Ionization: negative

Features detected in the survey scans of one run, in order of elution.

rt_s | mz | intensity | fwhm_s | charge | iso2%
248 | 202.884 | 2.1e1 | 16 | - | -
248 | 863.162 | 2.1e1 | 5 | - | -
248 | 414.739 | 1.8e1 | 9 | - | -
248 | 101.964 | 1.5e1 | 4 | - | -
248 | 525.688 | 1.3e1 | 4 | - | -
249 | 220.821 | 2.3e1 | 11 | - | -
249 | 143.892 | 2.3e1 | 7 | - | -
249 | 102.930 | 2.3e1 | 5 | - | -
249 | 202.890 | 2.2e1 | 8 | - | -
249 | 166.885 | 1.8e1 | 17 | - | -
249 | 505.595 | 1.3e1 | 6 | - | -
250 | 340.841 | 2.7e1 | 8 | - | -
251 | 511.605 | 1.6e1 | 7 | - | -
253 | 242.853 | 2.4e1 | 6 | - | -
255 | 870.920 | 2.9e1 | 5 | - | -
255 | 143.895 | 2.5e1 | 7 | - | -
255 | 390.806 | 2.3e1 | 5 | - | -
255 | 190.884 | 1.8e1 | 8 | - | -
258 | 240.858 | 3.1e1 | 13 | - | -
259 | 766.018 | 2.9e1 | 6 | - | -
259 | 299.778 | 2.7e1 | 16 | - | -
260 | 244.849 | 2.5e1 | 16 | - | -
261 | 246.848 | 2.8e1 | 14 | - | -
261 | 148.899 | 2.2e1 | 7 | - | -
262 | 246.927 | 3.0e1 | 44 | - | -
262 | 143.893 | 2.5e1 | 19 | - | -
262 | 270.854 | 2.2e1 | 10 | - | -
262 | 404.703 | 1.4e1 | 12 | - | -
263 | 322.754 | 2.4e1 | 10 | - | -
263 | 533.710 | 1.7e1 | 7 | - | -
263 | 451.653 | 1.5e1 | 4 | - | -
263 | 102.929 | 1.3e1 | 10 | - | -
264 | 364.720 | 3.3e1 | 9 | - | -
264 | 239.860 | 1.2e1 | 9 | - | -
265 | 303.771 | 3.5e1 | 10 | - | -
265 | 243.854 | 1.6e1 | 12 | - | -
265 | 593.553 | 1.3e1 | 10 | - | -
265 | 101.963 | 1.2e1 | 12 | - | -
265 | 603.629 | 1.2e1 | 7 | - | -
266 | 240.853 | 2.9e1 | 7 | - | -
266 | 360.712 | 2.6e1 | 9 | - | -
266 | 220.817 | 2.6e1 | 10 | - | -
266 | 145.892 | 2.2e1 | 35 | - | -
266 | 217.819 | 2.1e1 | 16 | - | -
266 | 359.709 | 2.0e1 | 6 | - | -
266 | 312.782 | 1.8e1 | 8 | - | -
266 | 342.840 | 1.7e1 | 4 | - | -
266 | 188.881 | 1.5e1 | 10 | - | -
266 | 189.881 | 1.2e1 | 9 | - | -
267 | 202.883 | 2.5e1 | 8 | - | -
267 | 166.888 | 1.8e1 | 11 | - | -
267 | 585.560 | 1.4e1 | 8 | - | -
268 | 401.796 | 2.3e1 | 14 | - | -
268 | 508.600 | 1.8e1 | 5 | - | -
268 | 184.886 | 1.7e1 | 7 | - | -
268 | 549.272 | 1.6e1 | 21 | - | -
268 | 646.599 | 1.5e1 | 5 | - | -
270 | 190.884 | 2.5e1 | 6 | - | -
271 | 248.929 | 3.5e1 | 24 | - | -
271 | 418.779 | 1.5e1 | 7 | - | -
273 | 858.927 | 3.4e1 | 6 | - | -
273 | 242.854 | 2.9e1 | 9 | - | -
274 | 238.858 | 2.8e1 | 39 | - | -
276 | 240.860 | 3.0e1 | 6 | - | -
277 | 247.929 | 1.9e1 | 11 | - | -
278 | 102.930 | 1.5e1 | 7 | - | -
279 | 190.882 | 2.3e1 | 9 | - | -
279 | 430.789 | 1.2e1 | 9 | - | -
280 | 309.773 | 2.4e1 | 12 | - | -
281 | 166.884 | 1.6e1 | 6 | - | -
282 | 248.930 | 2.9e1 | 8 | - | -
282 | 533.683 | 1.9e1 | 8 | - | -
283 | 298.785 | 3.4e1 | 14 | - | -
283 | 102.933 | 1.8e1 | 10 | - | -
283 | 188.877 | 1.6e1 | 22 | - | -
284 | 418.776 | 2.2e1 | 10 | - | -
284 | 246.850 | 2.2e1 | 9 | - | -
284 | 184.881 | 1.6e1 | 7 | - | -
284 | 490.757 | 1.6e1 | 9 | - | -
284 | 359.708 | 1.5e1 | 5 | - | -
286 | 340.846 | 2.7e1 | 5 | - | -
286 | 452.677 | 2.0e1 | 7 | - | -
286 | 429.788 | 1.8e1 | 10 | - | -
286 | 219.818 | 1.6e1 | 12 | - | -
287 | 609.134 | 2.7e1 | 11 | - | -
287 | 237.864 | 1.9e1 | 12 | - | -
287 | 450.663 | 1.7e1 | 8 | - | -
288 | 701.176 | 3.5e1 | 7 | - | -
288 | 137.002 | 2.9e1 | 26 | - | -
288 | 585.178 | 2.3e1 | 10 | - | -
288 | 365.709 | 2.2e1 | 10 | - | -
288 | 214.825 | 1.3e1 | 16 | - | -
289 | 180.847 | 9.3e0 | 9 | - | -
290 | 190.879 | 3.0e1 | 11 | - | -
290 | 148.895 | 2.1e1 | 16 | - | -
290 | 187.883 | 1.9e1 | 17 | - | -
290 | 244.854 | 1.9e1 | 11 | - | -
290 | 239.865 | 1.6e1 | 11 | - | -
292 | 246.927 | 2.8e1 | 18 | - | -
292 | 166.883 | 2.0e1 | 8 | - | -
